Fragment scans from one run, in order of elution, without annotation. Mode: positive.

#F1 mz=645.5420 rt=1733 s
203.1798	38
269.2267	28
287.2370	84
341.3050	39
495.2373	18
496.2375	16
551.2935	38
552.3140	16
607.3611	17
645.5380	100

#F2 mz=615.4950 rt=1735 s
133.0861	44
360.0089	24
367.0352	26
495.2094	100
496.2210	64
551.3079	88
552.3062	100
592.3509	32
607.3723	40
609.3787	39

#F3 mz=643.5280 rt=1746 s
148.1017	27
227.8976	29
236.1621	27
355.3195	27
495.2191	100
496.2358	50
550.2957	36
551.3050	80
552.2907	29
587.9982	37

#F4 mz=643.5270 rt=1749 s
221.1115	24
260.1851	25
495.2172	94
496.2222	46
551.3002	100
552.3129	49
553.3107	24
607.3831	85
609.3837	54
639.4418	40

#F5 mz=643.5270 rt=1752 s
157.8476	30
162.9647	32
315.2090	30
415.2423	30
444.2722	35
495.2484	61
496.2155	62
551.2972	67
552.3102	37
607.3795	100

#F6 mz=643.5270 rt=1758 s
342.8774	22
422.7029	23
482.0567	27
488.1870	23
495.2332	100
551.3026	36
553.3132	34
607.3704	51
608.3883	40
611.3904	26

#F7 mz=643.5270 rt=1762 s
108.8723	14
459.5506	14
495.2303	100
496.2336	31
530.9736	14
551.3062	55
579.8671	14
607.3761	33
639.4380	33
640.4292	17

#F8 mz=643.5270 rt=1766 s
237.0805	19
249.8994	22
399.9987	18
413.4551	18
495.2433	74
496.2280	20
551.2991	100
552.3006	36
607.3675	81
641.4518	21

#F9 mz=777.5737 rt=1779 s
185.8693	8
242.9619	7
249.2733	8
459.2263	6
495.2305	29
551.3049	32
608.3878	8
623.3826	7
654.6176	100
685.2136	7

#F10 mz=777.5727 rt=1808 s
146.9814	7
368.3257	5
480.1922	6
495.2365	19
497.2253	5
551.3023	23
552.3113	8
553.3038	6
607.3899	7
654.6162	100

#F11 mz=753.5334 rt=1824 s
201.1204	24
393.0220	24
495.2296	91
544.8494	26
551.2984	42
552.3065	42
553.2954	31
607.3787	100
639.4548	30
654.9362	25

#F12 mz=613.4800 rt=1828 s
264.2694	100
265.2726	80
356.0758	5
357.0678	11
358.0691	8
428.2912	4
495.2369	8
496.2325	5
551.2985	11
552.2911	4

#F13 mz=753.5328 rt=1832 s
131.9178	31
512.2556	32
551.2990	84
553.3022	40
564.1974	31
607.3738	100
618.3268	40
628.3770	31
668.5892	33
711.5450	45

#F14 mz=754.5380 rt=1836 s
178.1179	7
279.0717	7
461.7511	7
495.2234	22
552.3062	8
570.8534	9
607.3763	21
608.3849	12
714.8621	8
754.5325	100

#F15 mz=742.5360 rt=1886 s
207.9986	6
227.1777	4
337.8286	4
455.6717	4
459.2485	5
495.2316	14
496.2534	5
551.3005	5
552.3181	10
742.5427	100

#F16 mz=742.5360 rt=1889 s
301.3423	4
324.3522	4
495.2126	10
496.2422	9
551.3066	6
552.2935	5
607.3742	12
608.3726	10
714.6694	5
742.5421	100

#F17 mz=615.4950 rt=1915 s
133.0862	8
264.2687	100
265.2721	77
288.8246	3
363.8921	4
439.1593	4
483.8093	3
495.2456	5
496.2284	10
551.3099	5

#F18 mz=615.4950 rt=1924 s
133.0855	3
197.1466	2
238.7494	2
264.2686	100
265.2719	80
439.1461	3
495.2090	5
496.2256	4

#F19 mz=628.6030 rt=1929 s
133.0856	96
177.1122	49
262.2524	57
264.2679	100
298.8945	32
415.2529	49
495.2365	79
551.3093	43
592.3508	34
607.3511	54

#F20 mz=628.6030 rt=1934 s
133.0862	64
177.1132	21
262.2529	54
264.2686	100
412.8950	16
485.2777	16
495.2043	20
551.3119	21
552.2979	26
607.3715	49

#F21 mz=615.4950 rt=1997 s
133.0862	41
140.8882	21
296.0771	27
307.1120	21
495.2444	48
544.9666	20
551.3066	100
552.3296	22
607.3758	57
608.3757	21

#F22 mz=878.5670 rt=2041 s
184.1644	5
255.2338	11
283.2635	100
311.2968	14
414.0767	5
495.2282	17
496.2306	5
552.3043	6
608.3854	8
661.5766	5

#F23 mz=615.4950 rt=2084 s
126.9461	38
133.0858	92
134.9351	36
161.2044	39
324.1254	43
460.0038	52
496.2282	100
551.2917	77
552.3105	57
599.4530	40

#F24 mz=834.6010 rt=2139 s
149.0448	17
221.0844	26
239.0949	20
281.0512	20
299.0618	38
301.0590	17
355.0702	100
356.0705	45
357.0678	64
417.0353	16

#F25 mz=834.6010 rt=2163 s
221.0840	32
239.0945	25
281.0510	20
299.0614	47
300.0620	17
301.0591	18
355.0696	100
356.0705	59
357.0676	72
417.0347	17

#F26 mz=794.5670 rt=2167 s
109.1012	18
123.1169	16
313.2738	14
495.4406	57
521.4572	100
523.4716	100
535.4724	35
537.4869	14
549.4879	77
577.5178	26

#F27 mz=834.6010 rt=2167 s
221.0842	34
239.0950	26
281.0509	27
299.0617	45
300.0613	17
301.0592	19
355.0699	100
356.0705	55
357.0677	80
417.0352	17

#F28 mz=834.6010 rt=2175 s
149.0450	14
221.0842	31
239.0947	19
281.0515	15
299.0616	42
355.0700	100
356.0706	47
357.0676	65
359.0285	17
417.0337	14

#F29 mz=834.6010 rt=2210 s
299.0617	31
355.0699	80
356.0706	38
357.0676	48
535.4722	50
549.4880	38
561.4875	37
563.5029	100
575.5037	28
577.5192	27

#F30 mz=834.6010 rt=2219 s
221.0844	26
281.0516	20
299.0617	38
355.0702	100
356.0705	47
357.0678	59
535.4720	29
547.4727	19
549.4896	23
563.5024	62

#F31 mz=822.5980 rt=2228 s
109.1011	12
121.1009	9
219.2111	8
239.2362	11
313.2737	26
523.4717	24
549.4875	100
551.5032	81
563.5015	10
577.5200	16

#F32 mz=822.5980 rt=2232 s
109.1009	11
123.1170	12
137.1328	11
239.2374	13
313.2754	26
523.4729	37
535.4736	13
549.4894	100
551.5051	84
577.5198	31

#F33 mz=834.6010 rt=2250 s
133.0860	23
221.0845	34
239.0939	22
281.0506	22
299.0619	39
355.0707	100
356.0699	48
357.0688	56
563.4999	24
834.6102	53

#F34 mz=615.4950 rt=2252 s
109.1014	100
121.1008	71
123.1172	56
133.0853	45
135.1165	71
149.1325	42
263.2395	44
279.2657	34
551.2944	36
559.5167	44

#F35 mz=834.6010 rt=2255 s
133.0861	23
184.0743	20
221.0840	29
239.0954	21
299.0623	39
355.0704	100
356.0713	48
357.0679	70
563.5056	19
834.6110	28

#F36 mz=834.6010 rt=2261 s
133.0856	23
184.0730	21
221.0846	18
239.0957	27
281.0509	17
299.0610	46
355.0695	100
356.0701	41
357.0672	71
563.5022	20

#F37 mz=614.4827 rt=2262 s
107.0856	40
109.1014	99
121.1011	100
123.1170	53
133.0863	28
135.1169	70
149.1323	58
163.1479	24
263.2377	68
279.2682	36

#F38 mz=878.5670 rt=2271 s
109.1018	13
121.1019	7
265.2541	15
266.2576	11
577.5250	30
578.5262	100
579.5287	100
603.5391	10
604.5436	38
605.5461	61

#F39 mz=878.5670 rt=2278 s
109.1016	11
121.1021	9
265.2550	18
266.2572	18
577.5229	32
578.5269	84
579.5280	100
603.5248	14
604.5406	45
605.5460	61

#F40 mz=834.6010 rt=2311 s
133.0858	17
149.0448	18
184.0730	24
221.0839	31
239.0947	21
281.0518	17
299.0616	41
355.0699	100
356.0708	44
357.0671	66

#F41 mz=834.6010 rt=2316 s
133.0859	19
184.0733	21
221.0842	39
239.0944	28
281.0503	21
299.0619	42
355.0696	100
356.0701	50
357.0670	78
417.0357	19

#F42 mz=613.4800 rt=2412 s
143.8805	23
202.0039	23
251.8165	24
357.0674	42
358.0700	23
501.3255	100
551.3088	51
552.2964	26
569.5815	24
607.3794	37

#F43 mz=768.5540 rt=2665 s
321.6716	52
437.6618	46
474.9022	46
495.2275	61
495.4478	59
551.3193	90
607.3743	100
639.4254	68
700.4127	46
759.9462	56

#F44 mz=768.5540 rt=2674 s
326.0162	49
452.1564	48
495.4404	57
496.2337	100
543.0077	48
551.2919	69
552.3054	91
589.7441	47
607.3715	62
608.3779	92

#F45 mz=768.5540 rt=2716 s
239.9408	45
257.7864	40
495.2184	90
495.4307	46
496.2295	57
551.2935	100
608.3860	69
649.6226	47
669.5189	39
711.5543	44

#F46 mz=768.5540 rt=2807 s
189.0544	25
189.8416	24
343.8595	25
450.3351	28
495.2334	56
510.0941	24
551.3030	100
552.3145	38
608.3821	49
668.4962	27

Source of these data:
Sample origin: Mus musculus
Acquired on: LTQ Orbitrap Velos
Material: liver
Method: positive mode HCD, inclusion list long gradient
Project: MetaboLights MTBLS462 - GNPS Lipid Data Analyzer: Novel lipid species and identification of regio-isomeric lipid species (HCD characterization and regioisomer detection)
